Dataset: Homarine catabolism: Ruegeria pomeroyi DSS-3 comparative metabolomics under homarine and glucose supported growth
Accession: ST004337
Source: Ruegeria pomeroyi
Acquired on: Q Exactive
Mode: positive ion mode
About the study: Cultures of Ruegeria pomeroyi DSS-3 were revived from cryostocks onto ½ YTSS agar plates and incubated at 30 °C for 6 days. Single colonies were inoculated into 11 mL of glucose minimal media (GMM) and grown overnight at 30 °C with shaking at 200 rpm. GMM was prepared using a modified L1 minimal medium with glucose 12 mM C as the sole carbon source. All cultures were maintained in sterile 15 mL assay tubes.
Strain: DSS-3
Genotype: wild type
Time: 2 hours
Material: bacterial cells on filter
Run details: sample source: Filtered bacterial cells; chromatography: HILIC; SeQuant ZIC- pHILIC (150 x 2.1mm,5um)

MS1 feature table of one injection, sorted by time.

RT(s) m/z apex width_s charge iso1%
119 156.0769 2.7e4 10 - -
119 229.1912 2.7e4 15 - -
119 193.1275 2.6e4 10 - -
119 76.0764 2.3e4 8 - -
120 453.3434 4.3e4 19 - -
120 84.0814 2.0e4 10 - -
120 475.2972 1.9e4 19 - -
121 256.1755 1.2e5 8 - -
121 343.2955 7.0e4 38 - -
121 185.1173 6.7e4 11 - -
121 105.0451 5.7e4 14 - -
121 344.1917 3.4e4 11 - -
121 392.2876 2.5e4 14 - -
122 91.0508 1.1e5 91 - -
122 248.2220 8.1e4 15 - -
122 174.1489 5.4e4 13 - -
122 186.1489 5.1e4 12 - -
122 194.0810 5.0e4 9 - -
122 244.2273 3.2e4 30 - -
122 150.0853 2.9e4 11 - -
122 404.2484 2.2e4 6 - -
123 198.1489 6.4e4 42 - -
123 116.1073 5.4e4 13 - -
123 216.1595 2.8e4 9 - -
123 396.1864 2.7e4 10 - -
123 340.2679 2.1e4 22 - -
123 98.0969 1.7e4 9 - -
124 191.0914 4.2e4 6 - -
124 226.1284 2.7e4 6 - -
124 338.1445 2.4e4 11 - -
124 111.0444 2.2e4 7 - -
124 150.0914 2.2e4 11 - -
124 371.3268 2.2e4 17 - -
124 111.0808 1.9e4 37 - -
124 216.0665 1.9e4 9 - -
125 152.1282 7.3e4 7 - -
125 240.0866 6.6e4 9 - -
125 135.1016 6.2e4 8 - -
125 199.0402 4.2e4 5 - -
125 157.0835 3.2e4 5 - -
